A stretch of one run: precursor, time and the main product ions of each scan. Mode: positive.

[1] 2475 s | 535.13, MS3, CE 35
m/z 499.549 : 1000 | 526.180 : 919 | 490.601 : 762 | 486.493 : 418 | 527.001 : 314 | 469.357 : 215 | 505.689 : 160 | 514.030 : 132 | 500.413 : 108 | 517.986 : 91

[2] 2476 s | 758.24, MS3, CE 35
m/z 722.496 : 1000 | 526.616 : 658 | 534.904 : 643 | 499.431 : 368 | 749.314 : 326 | 723.139 : 266 | 713.513 : 239 | 617.462 : 224 | 535.590 : 195 | 452.412 : 171

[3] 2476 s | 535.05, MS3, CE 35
m/z 526.198 : 1000 | 499.310 : 690 | 491.101 : 653 | 499.955 : 545 | 527.040 : 303 | 486.392 : 234 | 478.050 : 203 | 490.360 : 197 | 505.135 : 144 | 469.239 : 139

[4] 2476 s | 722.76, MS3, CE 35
m/z 499.719 : 1000 | 491.022 : 334 | 713.642 : 316 | 348.196 : 212 | 546.454 : 156 | 707.930 : 150 | 605.735 : 146 | 451.195 : 125 | 548.927 : 119 | 303.094 : 105

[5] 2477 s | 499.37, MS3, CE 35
m/z 491.005 : 1000 | 490.324 : 483 | 450.850 : 473 | 481.954 : 373 | 469.450 : 195 | 421.213 : 179 | 483.131 : 133 | 393.916 : 109 | 460.588 : 101 | 443.140 : 80

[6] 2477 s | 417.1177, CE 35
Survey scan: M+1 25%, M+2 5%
m/z 255.070 : 1000

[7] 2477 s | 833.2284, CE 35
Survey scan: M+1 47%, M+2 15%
m/z 801.046 : 1000 | 511.467 : 768 | 595.491 : 635 | 507.161 : 600 | 756.024 : 594 | 765.205 : 594 | 568.763 : 553 | 454.103 : 395 | 512.196 : 390 | 702.590 : 326

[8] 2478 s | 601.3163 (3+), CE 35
m/z 722.678 : 1000 | 549.029 : 526 | 499.424 : 503 | 679.195 : 467 | 589.811 : 341 | 796.254 : 275 | 563.612 : 205 | 1785.248 : 168 | 500.029 : 117 | 341.219 : 115

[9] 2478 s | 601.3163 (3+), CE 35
m/z 722.754 : 1000 | 499.518 : 707 | 549.135 : 581 | 679.175 : 443 | 589.731 : 283 | 796.297 : 225 | 563.520 : 201 | 723.575 : 123 | 341.199 : 119 | 590.523 : 91

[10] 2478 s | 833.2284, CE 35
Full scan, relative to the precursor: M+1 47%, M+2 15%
m/z 818.743 : 1000 | 816.452 : 889 | 619.890 : 720 | 721.366 : 411 | 556.151 : 391 | 671.045 : 350 | 338.100 : 318 | 709.577 : 285 | 511.917 : 283 | 510.430 : 263

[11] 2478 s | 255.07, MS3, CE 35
m/z 199.113 : 1000 | 227.059 : 598 | 136.992 : 392 | 237.090 : 220 | 144.887 : 108 | 184.958 : 92 | 181.069 : 67 | 157.061 : 59 | 211.055 : 57

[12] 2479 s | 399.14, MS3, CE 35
m/z 381.452 : 1000 | 351.454 : 958 | 267.455 : 768 | 380.758 : 553 | 277.275 : 544

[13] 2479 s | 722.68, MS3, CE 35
m/z 499.419 : 1000 | 490.791 : 902 | 491.942 : 377 | 348.076 : 333 | 713.485 : 285 | 549.191 : 245 | 450.911 : 182 | 714.154 : 164 | 500.128 : 130 | 235.068 : 126

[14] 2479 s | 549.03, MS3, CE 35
m/z 540.205 : 1000 | 490.883 : 276 | 499.486 : 242 | 541.041 : 93 | 469.534 : 92 | 531.288 : 87 | 451.456 : 70 | 276.334 : 65 | 532.165 : 65 | 450.777 : 62

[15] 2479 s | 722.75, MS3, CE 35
m/z 499.460 : 1000 | 713.851 : 350 | 491.660 : 277 | 549.186 : 249 | 490.751 : 240 | 546.444 : 223 | 469.654 : 193 | 348.101 : 170 | 235.060 : 157 | 450.980 : 133

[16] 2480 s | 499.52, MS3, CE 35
m/z 490.628 : 1000 | 421.140 : 170 | 450.995 : 129 | 469.796 : 122 | 481.867 : 96 | 452.337 : 86 | 402.471 : 81 | 442.876 : 70 | 174.984 : 63 | 434.153 : 57

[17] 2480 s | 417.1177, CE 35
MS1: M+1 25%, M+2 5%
m/z 255.099 : 1000

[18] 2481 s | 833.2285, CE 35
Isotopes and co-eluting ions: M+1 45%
m/z 783.971 : 1000 | 511.497 : 570 | 671.024 : 569 | 634.372 : 444 | 510.179 : 355 | 512.500 : 306 | 585.060 : 248 | 508.296 : 244 | 479.146 : 157 | 355.222 : 155

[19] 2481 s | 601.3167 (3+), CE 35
m/z 722.694 : 1000 | 499.411 : 502 | 549.056 : 470 | 679.137 : 429 | 589.978 : 282 | 796.250 : 258 | 563.547 : 194 | 341.242 : 140 | 500.027 : 103 | 531.156 : 78

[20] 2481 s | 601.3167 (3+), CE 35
m/z 722.684 : 1000 | 499.545 : 841 | 549.028 : 615 | 679.228 : 487 | 589.895 : 317 | 796.259 : 282 | 563.683 : 174 | 723.544 : 133 | 341.218 : 124 | 531.318 : 90

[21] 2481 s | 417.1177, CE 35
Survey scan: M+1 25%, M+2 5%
m/z 257.085 : 1000 | 256.087 : 799 | 255.080 : 770

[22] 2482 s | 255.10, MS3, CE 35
m/z 199.028 : 1000 | 227.115 : 738 | 136.990 : 390 | 237.096 : 312 | 145.037 : 112 | 157.042 : 51 | 211.196 : 48

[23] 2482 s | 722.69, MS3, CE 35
m/z 499.364 : 1000 | 500.001 : 464 | 491.099 : 442 | 713.690 : 326 | 348.072 : 266 | 549.110 : 257 | 546.480 : 176 | 235.227 : 161 | 469.382 : 139 | 207.026 : 137

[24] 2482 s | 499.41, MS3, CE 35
m/z 490.641 : 1000 | 450.963 : 169 | 491.602 : 156 | 421.024 : 114 | 452.264 : 80 | 402.252 : 77 | 429.870 : 73 | 469.430 : 70 | 442.833 : 63 | 484.383 : 53

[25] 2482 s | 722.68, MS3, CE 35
m/z 499.368 : 1000 | 713.679 : 898 | 500.025 : 468 | 490.854 : 377 | 469.580 : 322 | 235.062 : 293 | 546.352 : 203 | 605.747 : 174 | 302.828 : 170 | 549.059 : 166

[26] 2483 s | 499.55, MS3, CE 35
m/z 490.699 : 1000 | 450.935 : 573 | 469.298 : 282 | 452.094 : 224 | 470.277 : 152 | 478.846 : 124 | 393.607 : 124 | 491.733 : 113 | 412.046 : 99 | 482.220 : 83

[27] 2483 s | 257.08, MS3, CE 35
m/z 229.134 : 1000 | 201.133 : 848 | 239.038 : 608 | 257.083 : 362 | 138.074 : 316 | 136.974 : 315 | 200.305 : 290 | 139.000 : 260 | 199.057 : 182 | 211.027 : 163

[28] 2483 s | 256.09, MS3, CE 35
m/z 200.052 : 1000 | 201.198 : 710 | 229.137 : 688 | 137.888 : 523 | 228.166 : 489 | 199.144 : 486 | 137.035 : 364 | 238.024 : 341 | 138.997 : 312 | 239.013 : 305

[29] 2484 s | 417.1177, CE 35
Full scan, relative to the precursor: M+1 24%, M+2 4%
m/z 255.084 : 1000

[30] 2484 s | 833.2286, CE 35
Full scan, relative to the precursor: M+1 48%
m/z 732.335 : 1000 | 500.231 : 782 | 822.095 : 628 | 776.971 : 605 | 573.743 : 450 | 739.799 : 408 | 611.788 : 352 | 798.480 : 311 | 728.474 : 273 | 704.537 : 249

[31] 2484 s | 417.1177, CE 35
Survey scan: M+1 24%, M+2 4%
m/z 257.093 : 1000 | 256.081 : 721 | 255.085 : 659

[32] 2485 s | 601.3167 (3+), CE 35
m/z 722.715 : 1000 | 549.088 : 539 | 679.169 : 493 | 499.404 : 448 | 589.797 : 291 | 563.554 : 257 | 796.319 : 207 | 500.051 : 117 | 341.242 : 89 | 805.468 : 58

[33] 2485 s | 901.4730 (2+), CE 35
m/z 892.918 : 1000 | 893.755 : 541 | 980.519 : 454 | 796.297 : 409 | 997.570 : 302 | 981.617 : 225 | 883.926 : 170 | 723.249 : 166 | 884.571 : 155 | 823.517 : 149

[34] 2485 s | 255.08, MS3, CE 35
m/z 199.044 : 1000 | 227.036 : 662 | 136.908 : 581 | 236.977 : 229 | 144.925 : 111 | 211.095 : 66 | 185.105 : 60 | 209.199 : 47

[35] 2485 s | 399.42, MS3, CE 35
m/z 193.146 : 1000 | 170.106 : 554 | 368.696 : 496

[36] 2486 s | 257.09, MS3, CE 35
m/z 201.107 : 1000 | 229.192 : 994 | 139.041 : 521 | 239.183 : 425 | 199.984 : 344 | 199.121 : 263 | 138.037 : 250 | 158.971 : 160 | 183.111 : 133 | 227.192 : 117

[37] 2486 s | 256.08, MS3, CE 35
m/z 201.169 : 1000 | 200.114 : 981 | 229.122 : 877 | 228.079 : 623 | 239.261 : 524 | 139.056 : 517 | 138.022 : 446 | 136.934 : 421 | 199.175 : 328 | 227.037 : 276

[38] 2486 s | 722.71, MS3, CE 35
m/z 499.365 : 1000 | 491.059 : 736 | 713.632 : 376 | 303.118 : 308 | 546.627 : 190 | 452.212 : 168 | 707.657 : 154 | 696.067 : 141 | 482.101 : 124 | 682.991 : 116

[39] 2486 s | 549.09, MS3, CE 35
m/z 540.178 : 1000 | 491.059 : 813 | 499.511 : 679 | 451.046 : 413 | 461.998 : 151 | 518.990 : 132 | 541.185 : 116 | 482.073 : 116 | 493.783 : 100 | 412.925 : 100

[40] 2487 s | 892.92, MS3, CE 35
m/z 722.498 : 1000 | 884.294 : 704 | 877.916 : 312 | 499.239 : 256 | 874.856 : 252 | 823.325 : 204 | 634.747 : 186 | 605.451 : 177 | 714.360 : 154 | 411.243 : 148

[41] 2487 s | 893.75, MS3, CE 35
m/z 884.504 : 1000 | 823.490 : 298 | 849.766 : 271 | 690.005 : 248 | 723.312 : 246 | 411.455 : 229 | 558.175 : 216 | 341.372 : 189 | 870.975 : 182 | 879.057 : 182

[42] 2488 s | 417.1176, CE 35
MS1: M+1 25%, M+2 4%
m/z 256.097 : 1000 | 255.095 : 585

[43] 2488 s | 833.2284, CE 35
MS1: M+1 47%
m/z 729.022 : 1000 | 801.781 : 553 | 780.766 : 481 | 719.631 : 450 | 781.631 : 398 | 817.955 : 314 | 803.016 : 313 | 521.509 : 302 | 734.176 : 300 | 714.244 : 292

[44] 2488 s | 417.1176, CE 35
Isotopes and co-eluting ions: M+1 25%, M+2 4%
m/z 257.153 : 1000 | 256.086 : 717 | 255.063 : 643

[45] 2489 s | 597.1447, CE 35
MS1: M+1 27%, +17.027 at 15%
m/z 435.141 : 1000 | 246.775 : 830 | 433.987 : 625 | 432.727 : 584 | 456.971 : 303 | 438.952 : 216 | 272.286 : 170 | 579.320 : 159 | 580.734 : 146 | 543.139 : 134

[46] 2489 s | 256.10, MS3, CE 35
m/z 200.084 : 1000 | 228.023 : 705 | 137.964 : 442 | 136.930 : 358 | 238.085 : 325 | 199.003 : 188 | 146.025 : 104 | 227.061 : 96 | 210.054 : 49

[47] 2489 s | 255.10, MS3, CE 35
m/z 199.080 : 1000 | 200.038 : 919 | 227.120 : 704 | 136.951 : 677 | 228.128 : 645 | 138.038 : 322 | 237.225 : 258 | 238.144 : 225 | 165.052 : 121 | 144.944 : 76

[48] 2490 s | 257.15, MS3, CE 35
m/z 201.051 : 1000 | 229.146 : 967 | 239.159 : 455 | 199.343 : 308 | 136.961 : 295 | 200.031 : 247 | 138.024 : 231 | 138.933 : 216 | 145.048 : 118 | 237.114 : 87

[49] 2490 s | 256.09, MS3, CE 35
m/z 200.087 : 1000 | 228.127 : 883 | 229.168 : 684 | 201.138 : 634 | 237.941 : 579 | 137.993 : 514 | 199.051 : 508 | 136.958 : 425 | 139.035 : 290 | 239.109 : 272

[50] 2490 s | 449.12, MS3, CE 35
m/z 431.153 : 1000 | 383.194 : 284 | 353.181 : 248 | 329.114 : 191 | 413.238 : 155 | 287.059 : 144 | 395.251 : 56

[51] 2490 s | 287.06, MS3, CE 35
m/z 241.083 : 1000 | 257.973 : 673 | 165.040 : 408 | 259.070 : 337 | 120.865 : 255 | 132.788 : 241 | 152.870 : 184 | 213.163 : 174 | 269.160 : 168 | 199.184 : 149

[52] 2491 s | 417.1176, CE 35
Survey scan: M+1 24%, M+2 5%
m/z 256.090 : 1000 | 255.163 : 642

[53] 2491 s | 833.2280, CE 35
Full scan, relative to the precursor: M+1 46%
m/z 814.189 : 1000 | 820.969 : 999 | 735.514 : 514 | 769.552 : 362 | 817.304 : 307 | 598.326 : 260 | 697.183 : 259 | 364.789 : 205 | 319.083 : 160 | 509.457 : 84

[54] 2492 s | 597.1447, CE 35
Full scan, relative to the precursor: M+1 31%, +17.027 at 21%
m/z 434.063 : 1000 | 433.266 : 225 | 435.146 : 192 | 272.066 : 188 | 578.544 : 116 | 207.047 : 110 | 580.349 : 106 | 271.255 : 105 | 521.252 : 61 | 514.137 : 61

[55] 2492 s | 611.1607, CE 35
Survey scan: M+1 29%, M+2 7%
m/z 449.149 : 1000 | 450.263 : 975 | 287.048 : 599 | 288.194 : 528 | 353.249 : 514 | 431.407 : 365 | 351.991 : 192 | 432.315 : 146 | 383.069 : 133 | 329.288 : 90

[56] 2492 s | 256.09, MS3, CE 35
m/z 200.132 : 1000 | 228.188 : 646 | 238.203 : 393 | 137.013 : 371 | 199.104 : 293 | 137.950 : 237 | 212.229 : 85 | 146.002 : 71 | 210.123 : 57 | 145.147 : 57

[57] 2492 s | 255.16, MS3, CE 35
m/z 200.126 : 1000 | 199.089 : 732 | 136.954 : 594 | 228.128 : 581 | 227.065 : 575 | 238.117 : 379 | 137.989 : 339 | 237.055 : 158 | 181.091 : 79 | 185.957 : 67

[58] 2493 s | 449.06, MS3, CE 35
m/z 431.092 : 1000 | 383.238 : 286 | 353.125 : 251 | 413.131 : 171 | 329.222 : 170 | 287.109 : 133 | 395.156 : 65

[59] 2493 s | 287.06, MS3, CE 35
m/z 241.111 : 1000 | 212.938 : 644 | 258.090 : 462 | 269.070 : 374 | 165.075 : 305 | 259.209 : 178 | 189.204 : 165 | 133.009 : 162 | 197.223 : 144 | 136.972 : 107

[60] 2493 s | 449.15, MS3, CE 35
m/z 431.195 : 1000 | 353.173 : 606 | 383.278 : 311 | 413.221 : 231 | 395.246 : 216 | 329.135 : 170 | 432.240 : 96 | 384.325 : 66 | 287.455 : 57

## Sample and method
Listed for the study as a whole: food metagenome, blank sample
Mass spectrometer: LTQ-FT (Thermo Fisher Scientific)
Sample: food: Tofu; organism: food metagenome
Project: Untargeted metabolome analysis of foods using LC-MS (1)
